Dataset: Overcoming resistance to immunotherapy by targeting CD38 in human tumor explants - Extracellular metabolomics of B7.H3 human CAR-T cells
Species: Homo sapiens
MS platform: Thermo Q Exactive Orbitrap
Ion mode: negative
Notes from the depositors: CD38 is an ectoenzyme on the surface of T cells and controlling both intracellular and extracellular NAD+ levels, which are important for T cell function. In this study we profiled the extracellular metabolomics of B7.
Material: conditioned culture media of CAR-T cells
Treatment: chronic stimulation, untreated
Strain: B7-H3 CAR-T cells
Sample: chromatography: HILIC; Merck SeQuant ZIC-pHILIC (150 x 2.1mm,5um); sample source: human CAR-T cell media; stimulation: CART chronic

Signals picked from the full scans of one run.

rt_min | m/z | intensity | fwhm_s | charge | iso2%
11.21 | 469.063 | 1.5e6 | 15 | 1 | -
11.21 | 456.992 | 1.3e6 | 13 | 1 | -
11.21 | 326.973 | 1.1e6 | 15 | - | -
11.21 | 350.041 | 5.6e5 | 18 | - | -
11.21 | 105.757 | 3.9e5 | 14 | - | -
11.21 | 423.254 | 2.4e5 | 12 | - | -
11.23 | 157.011 | 1.1e6 | 17 | - | -
11.23 | 152.986 | 3.8e5 | 12 | - | -
11.23 | 278.056 | 2.8e5 | 13 | - | -
11.23 | 422.786 | 2.7e5 | 8 | 3 | -
11.25 | 422.992 | 1.6e6 | 14 | - | -
11.25 | 437.018 | 1.4e6 | 12 | 1 | -
11.25 | 338.072 | 1.3e6 | 15 | 1 | -
11.25 | 328.937 | 1.1e6 | 23 | - | -
11.25 | 458.999 | 4.1e5 | 14 | - | -
11.25 | 72.993 | 3.9e5 | 14 | - | -
11.25 | 183.029 | 3.6e5 | 22 | - | -
11.26 | 306.939 | 6.9e5 | 21 | - | -
11.28 | 228.996 | 1.4e6 | 25 | - | -
11.28 | 135.025 | 1.3e6 | 23 | - | -
11.28 | 289.115 | 8.2e5 | 9 | - | -
11.28 | 390.954 | 7.6e5 | 25 | - | -
11.28 | 417.064 | 2.5e5 | 13 | - | -
11.28 | 134.989 | 2.5e5 | 20 | - | -
11.30 | 273.024 | 5.5e5 | 27 | - | -
11.30 | 392.027 | 4.9e5 | 9 | - | -
11.30 | 176.020 | 3.7e5 | 14 | - | -
11.32 | 310.988 | 2.3e6 | 24 | 1 | -
11.32 | 178.051 | 1.2e6 | 12 | - | -
11.32 | 239.003 | 9.8e5 | 34 | - | -
11.32 | 231.109 | 6.1e5 | 10 | - | -
11.32 | 309.991 | 5.0e5 | 27 | - | -
11.32 | 313.019 | 4.2e5 | 10 | - | -
11.32 | 348.955 | 3.7e5 | 28 | - | -
11.32 | 397.079 | 3.3e5 | 21 | - | -
11.32 | 221.030 | 3.3e5 | 24 | - | -
11.32 | 135.072 | 3.2e5 | 13 | - | -
11.34 | 78.959 | 1.1e6 | 22 | - | -
11.34 | 201.135 | 8.6e5 | 16 | 1 | -
11.34 | 346.947 | 6.8e5 | 29 | - | -
11.34 | 220.976 | 4.5e5 | 10 | - | -
11.36 | 321.046 | 4.6e5 | 15 | - | -
11.38 | 75.009 | 1.5e6 | 25 | - | -
11.38 | 388.965 | 1.3e6 | 22 | - | -
11.40 | 363.037 | 6.8e5 | 17 | 1 | -
11.40 | 99.009 | 5.4e5 | 38 | - | -
11.40 | 380.063 | 4.9e5 | 17 | 1 | -
11.40 | 353.053 | 3.6e5 | 19 | - | -
11.40 | 387.969 | 3.6e5 | 17 | - | -
11.42 | 179.019 | 3.3e5 | 14 | - | -
11.42 | 467.044 | 3.3e5 | 12 | - | -
11.42 | 247.045 | 3.0e5 | 12 | - | -
11.44 | 238.007 | 2.8e5 | 34 | - | -
11.44 | 255.014 | 2.6e5 | 16 | - | -
11.44 | 379.068 | 2.6e5 | 17 | - | -
11.46 | 428.084 | 2.7e6 | 13 | 1 | 9
11.46 | 184.985 | 7.2e5 | 13 | - | -
11.46 | 267.035 | 2.8e5 | 14 | - | -
11.46 | 185.009 | 2.6e5 | 13 | - | -
11.46 | 249.061 | 2.6e5 | 15 | - | -
11.48 | 293.051 | 6.0e5 | 23 | 1 | -
11.48 | 432.091 | 3.1e5 | 12 | - | -
11.48 | 242.961 | 2.7e5 | 39 | - | -
11.50 | 201.051 | 3.1e5 | 10 | - | -
11.52 | 327.032 | 4.5e5 | 13 | - | -
11.52 | 305.051 | 4.0e5 | 33 | - | -
11.52 | 308.062 | 2.8e5 | 11 | - | -
11.52 | 466.942 | 2.4e5 | 20 | - | -
11.54 | 113.024 | 2.3e6 | 24 | - | -
11.54 | 523.074 | 8.9e5 | 16 | 1 | -
11.54 | 341.072 | 7.6e5 | 13 | - | -
11.54 | 275.088 | 7.0e5 | 9 | 1 | -
11.54 | 260.040 | 4.2e5 | 12 | - | -
11.54 | 316.980 | 4.0e5 | 23 | - | -
11.54 | 263.040 | 3.0e5 | 36 | - | -
11.54 | 522.077 | 2.6e5 | 14 | - | -
11.55 | 368.059 | 2.6e6 | 11 | 1 | 9
11.55 | 454.088 | 1.9e6 | 12 | - | -
11.55 | 275.040 | 7.6e5 | 19 | 1 | -
11.55 | 204.999 | 6.0e5 | 18 | - | -
11.55 | 559.059 | 5.3e5 | 12 | 1 | -
11.55 | 379.050 | 3.1e5 | 12 | - | -
11.55 | 185.045 | 2.4e5 | 15 | - | -
11.57 | 219.562 | 2.4e6 | 13 | 2 | -
11.57 | 334.046 | 1.4e6 | 13 | - | -
11.57 | 665.215 | 2.5e5 | 23 | 1 | -
11.57 | 505.063 | 2.5e5 | 18 | - | -
11.59 | 289.067 | 2.8e5 | 11 | - | -
11.61 | 245.030 | 2.4e6 | 13 | 1 | -
11.61 | 365.081 | 1.1e6 | 13 | 1 | -
11.61 | 335.006 | 6.7e5 | 9 | - | -
11.63 | 302.146 | 1.3e6 | 11 | 1 | -
11.63 | 178.982 | 8.4e5 | 11 | - | -
11.63 | 257.030 | 7.6e5 | 14 | - | -
11.63 | 222.972 | 6.0e5 | 11 | - | -
11.63 | 246.991 | 3.2e5 | 13 | - | -
11.63 | 282.993 | 2.9e5 | 15 | - | -
11.63 | 177.986 | 2.3e5 | 9 | - | -
11.65 | 201.004 | 2.8e6 | 11 | 1 | -
11.65 | 300.949 | 8.3e5 | 11 | 1 | -
11.65 | 235.045 | 6.3e5 | 28 | - | -
11.65 | 441.069 | 5.4e5 | 11 | - | -
11.65 | 201.040 | 3.9e5 | 35 | - | -
11.67 | 149.009 | 2.8e6 | 9 | 1 | -
11.67 | 157.014 | 2.7e5 | 24 | - | -
11.69 | 139.040 | 7.7e5 | 9 | 1 | -
11.69 | 451.072 | 2.7e5 | 13 | - | -
11.69 | 230.996 | 2.5e5 | 12 | - | -
11.69 | 291.035 | 2.5e5 | 16 | - | -
11.73 | 146.046 | 1.1e6 | 12 | 1 | -
11.73 | 194.905 | 6.4e5 | 34 | - | -
11.73 | 265.056 | 5.2e5 | 12 | 1 | -
11.73 | 309.046 | 3.0e5 | 15 | - | -
11.75 | 190.035 | 3.2e5 | 11 | - | -
11.77 | 232.924 | 5.2e5 | 32 | - | -
11.77 | 258.920 | 4.1e5 | 39 | - | -
11.77 | 252.924 | 2.4e5 | 32 | - | -
11.79 | 208.934 | 1.2e6 | 18 | - | -
11.79 | 286.911 | 3.6e5 | 17 | - | -
11.81 | 187.024 | 6.4e5 | 18 | - | -
11.81 | 233.030 | 5.1e5 | 15 | - | -
11.83 | 172.958 | 2.4e6 | 45 | - | -
11.83 | 154.947 | 7.1e5 | 56 | - | -
11.83 | 210.931 | 5.0e5 | 17 | - | -
11.85 | 312.007 | 1.3e6 | 11 | - | -
11.87 | 390.981 | 1.6e6 | 11 | 1 | 7
11.87 | 166.975 | 4.0e5 | 11 | - | -
11.87 | 389.985 | 3.7e5 | 11 | - | -
11.87 | 173.957 | 2.6e5 | 31 | - | -
11.89 | 236.023 | 3.5e5 | 10 | - | -
11.89 | 204.015 | 3.4e5 | 14 | - | -
11.89 | 174.004 | 2.6e5 | 12 | - | -
11.95 | 113.024 | 1.8e6 | 30 | - | -
11.95 | 262.953 | 6.4e5 | 12 | - | -
11.95 | 308.072 | 4.6e5 | 11 | 2 | -
11.95 | 340.930 | 4.0e5 | 12 | 1 | -
11.97 | 110.970 | 1.2e6 | 5 | - | -
11.99 | 617.153 | 1.5e6 | 11 | 1 | 11
11.99 | 305.062 | 2.7e5 | 11 | - | -
11.99 | 320.924 | 2.4e5 | 8 | - | -
12.01 | 270.938 | 2.6e6 | 13 | - | -
12.01 | 220.939 | 2.2e6 | 8 | 1 | 5
12.01 | 200.965 | 2.1e6 | 8 | 1 | -
12.01 | 366.927 | 1.6e6 | 11 | 1 | 9
12.01 | 209.976 | 1.5e6 | 11 | - | -
12.01 | 289.948 | 1.1e6 | 11 | 1 | -
12.01 | 290.946 | 8.6e5 | 11 | - | -
12.01 | 269.942 | 6.4e5 | 13 | - | -
12.01 | 132.995 | 6.1e5 | 10 | - | -
12.01 | 148.954 | 5.5e5 | 8 | - | -
12.01 | 312.942 | 4.6e5 | 7 | - | -
12.01 | 211.971 | 4.1e5 | 10 | - | -
12.01 | 365.930 | 3.9e5 | 11 | - | -
12.01 | 138.987 | 3.8e5 | 13 | - | -
12.01 | 314.945 | 3.7e5 | 10 | - | -
12.01 | 402.995 | 3.7e5 | 12 | - | -
12.01 | 128.968 | 3.3e5 | 10 | - | -
12.01 | 298.916 | 2.6e5 | 10 | - | -
12.03 | 287.953 | 2.4e6 | 11 | - | -
12.03 | 348.916 | 4.8e5 | 14 | 1 | -
12.03 | 186.965 | 3.3e5 | 10 | - | -
12.03 | 192.961 | 2.9e5 | 11 | - | -
12.05 | 228.921 | 3.6e5 | 11 | - | -
12.05 | 271.938 | 2.7e5 | 13 | 1 | -
12.07 | 208.937 | 5.7e5 | 5 | - | -
12.09 | 129.019 | 1.2e6 | 7 | - | -
12.09 | 76.970 | 1.1e6 | 59 | - | -
12.09 | 247.057 | 2.7e5 | 11 | - | -
12.11 | 194.940 | 2.5e5 | 14 | - | -
12.13 | 293.175 | 2.1e6 | 198 | 1 | -
12.13 | 252.914 | 2.0e6 | 7 | - | -
12.13 | 133.014 | 1.3e6 | 8 | - | -
12.13 | 217.035 | 1.2e6 | 14 | 1 | -
12.13 | 293.051 | 1.2e6 | 15 | 1 | -
12.13 | 456.807 | 5.3e5 | 17 | - | -
12.13 | 304.981 | 3.4e5 | 6 | - | -
12.13 | 194.916 | 3.0e5 | 7 | - | -
12.13 | 338.854 | 2.9e5 | 17 | - | -
12.13 | 330.892 | 2.8e5 | 6 | - | -
12.13 | 253.914 | 2.4e5 | 6 | - | -
12.15 | 204.998 | 1.2e6 | 11 | 1 | -
12.15 | 391.018 | 9.9e5 | 11 | 1 | -
12.15 | 302.966 | 6.2e5 | 9 | - | -
12.17 | 351.037 | 2.1e6 | 11 | 1 | -
12.17 | 272.040 | 4.3e5 | 9 | - | -
12.17 | 176.933 | 2.5e5 | 12 | - | -
12.19 | 176.917 | 1.4e6 | 11 | - | -
12.19 | 97.959 | 1.1e6 | 11 | - | -
12.19 | 314.876 | 8.8e5 | 12 | - | -
12.19 | 236.883 | 6.9e5 | 9 | - | -
12.19 | 254.894 | 6.3e5 | 11 | - | -
12.19 | 350.041 | 5.5e5 | 11 | - | -
12.19 | 333.026 | 4.1e5 | 8 | - | -
12.19 | 134.916 | 3.9e5 | 15 | - | -
12.19 | 175.937 | 3.0e5 | 9 | - | -
12.21 | 195.926 | 1.2e6 | 11 | - | -
12.21 | 218.905 | 1.0e6 | 14 | - | -
12.21 | 268.997 | 1.0e6 | 12 | - | -
12.21 | 232.883 | 8.7e5 | 14 | - | -
12.21 | 292.894 | 7.5e5 | 11 | - | -
12.21 | 280.890 | 3.5e5 | 11 | - | -
12.21 | 434.826 | 3.0e5 | 15 | - | -
12.21 | 196.885 | 2.6e5 | 13 | - | -
12.22 | 85.029 | 1.9e6 | 6 | 1 | -
12.22 | 138.970 | 1.7e6 | 9 | - | -
12.22 | 288.986 | 1.6e6 | 11 | 1 | 7
12.22 | 314.864 | 1.0e6 | 11 | 1 | 28
12.22 | 434.812 | 4.8e5 | 13 | - | -
12.22 | 295.995 | 3.8e5 | 14 | - | -
12.22 | 352.832 | 3.6e5 | 15 | - | -
12.22 | 191.007 | 3.5e5 | 12 | - | -
12.22 | 236.105 | 2.8e5 | 91 | - | -
12.22 | 191.004 | 2.5e5 | 12 | - | -
12.22 | 79.957 | 2.4e5 | 8 | - | -
12.24 | 336.858 | 2.0e6 | 15 | - | -
12.24 | 130.087 | 1.3e6 | 44 | - | -
12.24 | 96.963 | 8.2e5 | 7 | - | -
12.24 | 217.016 | 5.9e5 | 13 | - | -
12.24 | 296.973 | 5.4e5 | 9 | - | -
12.24 | 391.032 | 4.5e5 | 11 | - | -
12.24 | 96.964 | 3.9e5 | 11 | - | -
12.24 | 136.940 | 3.1e5 | 13 | - | -
12.24 | 126.988 | 2.7e5 | 13 | - | -
12.26 | 272.077 | 6.0e5 | 13 | 1 | -
12.26 | 409.042 | 2.5e5 | 15 | - | -
12.28 | 293.996 | 1.6e6 | 14 | - | -
12.28 | 212.989 | 7.8e5 | 11 | - | -
12.28 | 98.967 | 3.7e5 | 124 | - | -
12.30 | 96.969 | 2.5e6 | 13 | - | -
12.30 | 87.009 | 1.3e6 | 6 | 1 | -
12.30 | 191.027 | 9.4e5 | 14 | - | -
12.30 | 230.999 | 6.5e5 | 15 | - | -
12.30 | 296.990 | 2.5e5 | 12 | - | -
12.32 | 191.034 | 2.5e5 | 12 | - | -
12.34 | 131.082 | 1.8e6 | 4 | - | -
12.34 | 218.944 | 5.0e5 | 8 | - | -
12.34 | 402.010 | 4.2e5 | 14 | - | -
12.34 | 119.035 | 2.6e5 | 112 | - | -
12.36 | 372.970 | 2.5e6 | 9 | 1 | 4
12.36 | 371.974 | 6.5e5 | 7 | - | -
12.36 | 238.891 | 2.6e5 | 9 | - | -
12.38 | 237.124 | 1.1e6 | 151 | 1 | -
12.38 | 191.011 | 7.7e5 | 9 | - | -
12.38 | 205.035 | 4.1e5 | 11 | - | -
12.38 | 170.993 | 3.7e5 | 15 | - | -
12.40 | 175.024 | 5.6e5 | 11 | - | -
12.40 | 177.004 | 4.3e5 | 20 | - | -
12.40 | 310.988 | 4.1e5 | 11 | - | -
12.40 | 387.057 | 2.7e5 | 14 | - | -
12.42 | 207.014 | 5.0e5 | 13 | - | -
12.42 | 137.024 | 3.9e5 | 24 | - | -
12.42 | 215.019 | 2.5e5 | 14 | - | -
12.50 | 321.046 | 1.5e6 | 13 | 1 | 3
12.50 | 277.056 | 3.9e5 | 15 | 1 | -
12.50 | 365.035 | 3.7e5 | 12 | 1 | -
12.50 | 78.959 | 3.4e5 | 41 | - | -
12.52 | 163.025 | 2.5e6 | 16 | 1 | -
12.52 | 87.009 | 1.0e6 | 90 | - | -
12.52 | 259.045 | 5.4e5 | 12 | 1 | -
12.52 | 251.041 | 2.5e5 | 16 | - | -
12.52 | 171.075 | 2.4e5 | 14 | - | -
12.54 | 363.037 | 2.5e6 | 26 | - | -
12.54 | 380.052 | 1.0e6 | 16 | - | -
12.54 | 261.025 | 6.1e5 | 13 | 1 | -
12.54 | 103.003 | 5.1e5 | 16 | - | -
12.54 | 305.047 | 4.1e5 | 18 | - | -
12.54 | 335.062 | 3.1e5 | 45 | 1 | 16
12.56 | 285.154 | 5.6e5 | 14 | 1 | -
12.60 | 317.062 | 8.2e5 | 13 | 1 | -
12.62 | 116.983 | 8.0e5 | 9 | - | -
12.64 | 362.041 | 6.5e5 | 26 | - | -
12.66 | 100.985 | 7.5e5 | 52 | - | -
12.66 | 351.037 | 4.1e5 | 16 | 1 | -
12.66 | 364.041 | 3.3e5 | 26 | - | -
12.68 | 208.934 | 1.2e6 | 30 | - | -
12.68 | 96.977 | 6.3e5 | 25 | - | -
12.68 | 333.046 | 5.0e5 | 25 | - | -
12.68 | 210.931 | 4.7e5 | 31 | - | -
12.68 | 244.997 | 2.4e5 | 11 | - | -
12.70 | 372.971 | 5.6e5 | 26 | 1 | -
12.70 | 311.001 | 3.4e5 | 11 | 1 | -
12.77 | 313.004 | 3.3e5 | 42 | - | -
12.79 | 319.030 | 1.1e6 | 14 | 1 | -
12.79 | 159.114 | 6.6e5 | 18 | 1 | -
12.79 | 154.965 | 2.6e5 | 14 | - | -
12.81 | 286.911 | 3.6e5 | 25 | - | -
12.85 | 129.019 | 1.7e6 | 13 | - | -
12.87 | 336.898 | 4.2e5 | 50 | 1 | 15
12.87 | 174.947 | 3.9e5 | 52 | - | -
12.87 | 390.981 | 2.4e5 | 31 | - | -
12.89 | 281.052 | 2.4e5 | 12 | - | -
12.93 | 147.030 | 2.3e6 | 13 | 1 | -
12.93 | 426.057 | 6.3e5 | 13 | - | -
12.95 | 427.053 | 2.5e6 | 15 | 1 | 3
12.99 | 261.025 | 9.8e5 | 19 | 1 | -
12.99 | 117.986 | 6.4e5 | 8 | - | -
12.99 | 238.967 | 2.8e5 | 24 | - | -
12.99 | 94.993 | 2.6e5 | 33 | - | -
13.05 | 129.019 | 1.6e6 | 7 | - | -
13.05 | 379.032 | 1.2e6 | 19 | 1 | -
13.05 | 113.024 | 1.2e6 | 10 | - | -
13.05 | 396.047 | 3.0e5 | 25 | - | -
13.07 | 409.043 | 8.9e5 | 26 | 1 | 4
13.07 | 378.036 | 3.1e5 | 19 | - | -
13.09 | 397.043 | 1.2e6 | 25 | 1 | -
13.13 | 115.999 | 2.6e5 | 30 | - | -
13.13 | 118.987 | 2.5e5 | 21 | - | -
13.17 | 391.032 | 2.5e5 | 23 | 1 | -
13.19 | 381.031 | 5.3e5 | 13 | 1 | -
13.19 | 477.069 | 2.5e5 | 15 | 1 | -
13.21 | 95.980 | 9.5e5 | 8 | - | -
13.21 | 258.920 | 7.1e5 | 94 | - | -
13.21 | 125.024 | 6.9e5 | 161 | - | -
13.21 | 298.913 | 3.5e5 | 77 | - | -
13.21 | 162.960 | 3.0e5 | 60 | - | -
13.21 | 233.030 | 2.6e5 | 15 | - | -
13.21 | 328.925 | 2.4e5 | 54 | - | -
13.27 | 276.931 | 3.4e5 | 87 | - | -
13.29 | 240.053 | 4.4e5 | 9 | - | -
13.29 | 149.027 | 2.4e5 | 8 | - | -
13.31 | 323.146 | 4.9e5 | 18 | - | -
13.31 | 485.198 | 3.6e5 | 18 | 1 | -
13.31 | 272.883 | 3.5e5 | 39 | - | -
13.33 | 231.014 | 5.1e5 | 13 | - | -
13.35 | 194.905 | 1.7e6 | 42 | - | -
13.37 | 159.030 | 4.8e5 | 13 | - | -
13.37 | 321.046 | 2.8e5 | 13 | - | -
13.44 | 96.969 | 1.7e6 | 29 | - | -
13.44 | 245.030 | 3.8e5 | 14 | - | -
13.44 | 105.019 | 3.2e5 | 187 | - | -
13.44 | 204.999 | 2.4e5 | 18 | - | -
13.46 | 95.980 | 9.1e5 | 20 | - | -
13.46 | 161.009 | 4.2e5 | 38 | - | -
13.46 | 94.993 | 2.7e5 | 6 | - | -
13.48 | 185.090 | 8.5e5 | 19 | - | -
13.48 | 130.051 | 5.3e5 | 238 | 1 | -
13.48 | 147.102 | 2.6e5 | 17 | - | -
13.50 | 145.092 | 4.8e5 | 15 | - | -
13.50 | 320.062 | 4.0e5 | 23 | 1 | -
13.50 | 145.103 | 3.8e5 | 17 | - | -
13.52 | 313.185 | 1.9e6 | 21 | 1 | -
13.52 | 298.056 | 4.4e5 | 13 | 1 | -
13.52 | 265.056 | 4.2e5 | 19 | 1 | -
13.54 | 153.112 | 2.6e6 | 17 | - | -
13.54 | 347.025 | 2.4e6 | 15 | 1 | 4
13.54 | 142.998 | 1.0e6 | 14 | 1 | -
13.54 | 124.988 | 4.3e5 | 13 | - | -
13.54 | 291.055 | 2.8e5 | 21 | - | -
13.56 | 140.983 | 3.1e5 | 16 | - | -
13.60 | 94.993 | 2.6e5 | 8 | - | -
13.62 | 95.980 | 8.8e5 | 6 | - | -
13.62 | 100.985 | 7.9e5 | 41 | - | -
13.62 | 116.928 | 6.9e5 | 42 | - | -
13.68 | 217.035 | 4.1e5 | 12 | 1 | -
13.68 | 233.030 | 3.0e5 | 13 | - | -
13.68 | 94.993 | 2.7e5 | 5 | - | -
13.70 | 195.905 | 2.6e5 | 40 | - | -
13.74 | 127.003 | 1.6e6 | 12 | 1 | -
13.74 | 94.993 | 2.7e5 | 8 | - | -
13.76 | 341.191 | 5.7e5 | 9 | 1 | -
13.76 | 115.003 | 4.1e5 | 14 | - | -
13.79 | 235.078 | 6.3e5 | 9 | 1 | -
13.79 | 293.063 | 3.0e5 | 13 | - | -
13.81 | 126.056 | 8.3e5 | 78 | - | -
13.81 | 132.086 | 8.1e5 | 5 | - | -
13.81 | 391.179 | 5.7e5 | 10 | - | -
13.85 | 95.980 | 1.0e6 | 35 | - | -
13.89 | 445.192 | 2.6e5 | 33 | - | -
13.91 | 164.056 | 4.1e5 | 49 | - | -
13.93 | 717.423 | 1.2e6 | 25 | 1 | 8
13.93 | 385.172 | 5.2e5 | 33 | 1 | -
13.93 | 211.060 | 4.3e5 | 38 | - | -
13.93 | 213.084 | 2.5e5 | 33 | - | -
13.95 | 96.977 | 6.9e5 | 76 | - | -
13.95 | 117.019 | 3.7e5 | 187 | - | -
13.95 | 173.081 | 2.5e5 | 6 | - | -
13.97 | 891.535 | 5.4e5 | 23 | - | -
13.97 | 619.305 | 3.7e5 | 28 | - | -
13.97 | 131.076 | 2.8e5 | 15 | - | -
13.99 | 697.446 | 5.4e5 | 18 | 1 | -
13.99 | 271.081 | 3.6e5 | 32 | - | -
14.01 | 173.096 | 2.2e6 | 20 | - | -
14.01 | 173.098 | 2.1e6 | 17 | - | -
14.01 | 130.087 | 1.3e6 | 101 | 1 | -
14.01 | 869.554 | 1.2e6 | 17 | 1 | -
14.01 | 131.077 | 4.6e5 | 10 | - | -
14.01 | 173.045 | 4.2e5 | 10 | - | -
14.01 | 173.092 | 4.1e5 | 20 | - | -
14.04 | 557.304 | 4.6e5 | 22 | - | -
14.04 | 132.079 | 4.5e5 | 18 | - | -
14.04 | 383.192 | 3.3e5 | 20 | - | -
14.04 | 112.088 | 2.7e5 | 16 | - | -
14.06 | 183.112 | 2.7e6 | 21 | - | -
14.06 | 178.059 | 1.3e6 | 39 | - | -
14.06 | 251.094 | 4.7e5 | 22 | - | -
14.06 | 138.093 | 4.6e5 | 18 | - | -
14.06 | 357.224 | 3.1e5 | 14 | - | -
14.06 | 705.449 | 2.9e5 | 17 | 1 | -
14.06 | 77.274 | 2.4e5 | 20 | - | -
14.08 | 173.110 | 1.3e6 | 20 | - | -
